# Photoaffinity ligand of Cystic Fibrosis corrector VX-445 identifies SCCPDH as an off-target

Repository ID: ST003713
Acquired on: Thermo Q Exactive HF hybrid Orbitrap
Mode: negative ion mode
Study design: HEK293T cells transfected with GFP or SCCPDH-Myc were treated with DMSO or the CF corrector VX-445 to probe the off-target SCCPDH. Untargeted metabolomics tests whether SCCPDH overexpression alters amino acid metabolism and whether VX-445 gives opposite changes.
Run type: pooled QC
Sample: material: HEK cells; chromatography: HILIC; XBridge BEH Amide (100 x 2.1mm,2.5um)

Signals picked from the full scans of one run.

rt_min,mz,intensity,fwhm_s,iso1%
14.51,104.025,4.5e4,3,-
14.52,107.025,5.3e4,6,-
14.53,191.019,1.9e5,2,-
14.54,134.047,6.6e4,3,-
14.55,106.041,7.7e4,4,-
14.55,107.025,5.2e4,1,-
14.56,112.985,2.1e5,8,-
14.56,191.019,2.0e5,7,-
14.56,134.046,7.7e4,2,-
14.56,90.010,5.7e4,2,-
14.57,191.019,1.9e5,2,-
14.57,146.965,4.2e4,1,-
14.59,132.867,1.3e5,5,-
14.59,104.025,4.3e4,5,-
14.59,106.040,1.2e5,2,-
14.59,106.041,8.2e4,4,-
14.59,107.025,5.2e4,4,-
14.62,134.047,7.6e4,3,-
14.62,190.928,6.5e4,3,-
14.62,104.025,4.7e4,6,7
14.64,106.040,6.0e4,2,-
14.64,107.025,5.2e4,4,-
14.64,146.965,4.5e4,5,-
14.66,95.025,3.3e4,3,-
14.69,191.019,1.7e5,3,-
14.70,106.041,8.9e4,7,-
14.71,89.024,1.8e5,3,-
14.72,107.025,5.7e4,4,-
14.72,116.928,4.1e4,25,-
14.73,132.867,1.3e5,3,-
14.73,134.046,6.6e4,3,-
14.73,109.040,4.6e4,22,-
14.74,116.025,2.5e4,1,-
14.77,146.965,5.0e4,9,-
14.78,90.010,5.6e4,7,-
14.78,191.019,1.7e5,3,-
14.78,78.959,1.2e5,3,-
14.79,132.867,1.3e5,4,-
14.79,107.025,5.2e4,2,-
14.80,95.025,3.6e4,8,-
14.81,93.009,2.6e4,21,-
14.81,146.965,5.1e4,2,-
14.82,91.030,3.5e4,26,-
14.83,104.025,4.5e4,9,-
14.83,190.928,6.9e4,2,-
14.83,107.025,5.2e4,3,-
14.84,109.040,4.4e4,2,-
14.85,112.985,2.2e5,15,-
14.85,190.928,6.4e4,2,-
14.86,132.867,1.3e5,4,-
14.86,78.959,1.3e5,5,-
14.87,106.041,8.6e4,7,-
14.87,146.965,5.2e4,6,-
14.87,83.025,3.4e4,47,-
14.88,134.046,7.0e4,6,-
14.88,89.024,1.8e5,10,-
14.89,107.025,5.6e4,3,-
14.90,132.867,1.3e5,1,-
14.90,190.928,7.0e4,6,6
14.92,180.973,5.0e4,80,-
14.93,191.019,1.6e5,6,-
14.93,174.955,2.5e5,2,-
14.94,132.867,1.3e5,2,-
14.94,90.010,6.1e4,6,5
14.95,112.985,2.2e5,3,-
14.95,146.965,5.1e4,2,-
14.96,91.030,3.2e4,4,-
14.96,174.955,2.5e5,2,-
14.97,107.025,5.4e4,1,-
14.97,78.959,1.1e5,5,-
14.98,104.025,4.2e4,4,-
14.98,116.928,3.8e4,11,-
14.99,132.867,1.3e5,9,-
14.99,134.046,6.8e4,4,-
14.99,146.965,5.2e4,3,-
15.00,106.041,7.2e4,5,-
15.03,112.985,2.2e5,6,-
15.03,89.024,1.8e5,14,-
15.03,134.046,7.5e4,3,-
15.03,174.955,2.5e5,3,-
15.04,106.040,7.3e4,2,-
15.05,78.959,1.1e5,3,-
15.06,174.955,2.5e5,2,-
15.08,104.025,4.6e4,16,-
15.09,106.041,7.5e4,3,-
15.09,180.973,4.7e4,22,-
15.09,174.955,2.5e5,5,-
15.09,134.046,6.9e4,2,-
15.10,112.985,2.2e5,3,-
15.10,78.959,1.2e5,3,-
15.10,96.960,2.6e4,12,-
15.11,190.928,7.2e4,10,-
15.11,134.046,6.1e4,2,-
15.12,109.040,4.3e4,16,-
15.12,112.985,2.2e5,3,-
15.12,90.010,5.6e4,10,-
15.15,121.040,3.6e4,28,-
15.16,132.867,1.3e5,7,-
15.16,78.959,1.1e5,6,-
15.17,174.956,2.3e5,3,-
15.17,90.010,5.5e4,2,-
15.17,107.025,5.4e4,4,-
15.17,89.024,2.0e5,3,-
15.18,112.985,2.2e5,3,-
15.18,191.019,1.3e5,1,-
15.18,164.956,3.4e4,17,-
15.18,190.928,6.9e4,3,-
15.21,89.024,1.8e5,3,-
15.21,191.019,1.4e5,3,-
15.21,134.046,7.0e4,5,-
15.21,107.025,5.7e4,3,-
15.21,91.030,3.2e4,14,-
15.22,174.955,2.4e5,4,-
15.22,190.928,6.8e4,6,-
15.23,106.041,9.6e4,12,6
15.24,78.959,1.1e5,2,-
15.27,191.019,1.3e5,4,-
15.27,146.965,5.8e4,14,-
15.28,174.955,2.3e5,2,-
15.28,107.025,5.5e4,5,-
15.29,132.867,1.4e5,4,-
15.30,112.985,2.2e5,2,-
15.30,78.959,1.1e5,7,-
15.31,191.019,1.3e5,1,-
15.31,190.928,6.9e4,3,-
15.31,146.965,5.3e4,2,-
15.33,104.025,4.7e4,27,-
15.33,112.985,2.2e5,2,-
15.34,146.965,5.3e4,2,-
15.35,191.019,1.3e5,2,-
15.35,90.010,5.6e4,3,-
15.36,89.024,1.7e5,6,-
15.36,132.867,1.4e5,6,-
15.37,112.985,2.1e5,1,-
15.37,109.040,4.7e4,10,-
15.37,91.030,3.2e4,3,-
15.38,191.019,1.4e5,3,-
15.39,91.030,3.2e4,5,-
15.39,174.955,2.3e5,4,-
15.39,78.959,1.1e5,7,-
15.39,90.010,5.6e4,2,-
15.39,112.985,2.2e5,2,-
15.39,134.046,6.6e4,4,-
15.41,116.928,3.8e4,27,-
15.41,146.965,5.8e4,5,-
15.42,174.956,2.4e5,3,-
15.43,90.010,6.3e4,3,-
15.43,107.025,5.6e4,7,-
15.43,132.867,1.4e5,3,-
15.46,191.019,1.2e5,1,-
15.47,146.965,5.6e4,2,-
15.47,90.010,5.5e4,2,-
15.47,174.955,2.4e5,3,-
15.47,190.928,7.1e4,12,-
15.47,107.025,5.4e4,2,-
15.48,91.030,3.2e4,2,-
15.49,134.046,6.6e4,1,-
15.49,96.960,2.6e4,21,-
15.50,132.867,1.4e5,3,-
15.50,191.019,1.3e5,3,-
15.50,109.040,5.0e4,17,-
15.50,84.009,2.6e4,281,-
15.51,112.985,2.3e5,7,-
15.51,89.024,1.8e5,7,-
15.51,90.010,5.8e4,5,-
15.51,95.025,4.1e4,7,-
15.51,91.030,3.2e4,14,-
15.52,191.019,1.2e5,1,-
15.53,174.955,2.2e5,1,-
15.55,106.041,1.2e5,8,-
15.57,134.046,6.2e4,1,-
15.58,146.965,5.4e4,1,-
15.58,132.867,1.4e5,5,-
15.58,90.010,6.1e4,1,-
15.58,107.025,5.7e4,13,-
15.59,134.046,6.6e4,2,-
15.60,190.928,6.9e4,2,-
15.61,132.867,1.4e5,3,-
15.61,134.047,6.9e4,2,-
15.61,121.040,3.5e4,32,-
15.61,106.041,8.1e4,8,-
15.61,90.010,5.7e4,4,6
15.62,89.024,1.8e5,8,-
15.64,112.985,2.2e5,2,-
15.64,190.928,7.2e4,5,4
15.64,134.046,6.3e4,3,-
15.64,146.965,6.1e4,6,-
15.65,174.955,2.4e5,4,-
15.65,78.959,1.1e5,6,-
15.67,134.046,6.9e4,1,-
15.67,90.010,5.3e4,2,-
15.67,116.928,4.1e4,10,-
15.69,132.867,1.4e5,2,-
15.69,112.985,2.2e5,7,-
15.69,90.010,5.2e4,4,-
15.70,134.046,6.5e4,4,-
15.70,174.955,2.3e5,2,-
15.71,109.040,4.1e4,2,-
15.71,160.841,2.8e4,72,-
15.72,132.867,1.4e5,1,-
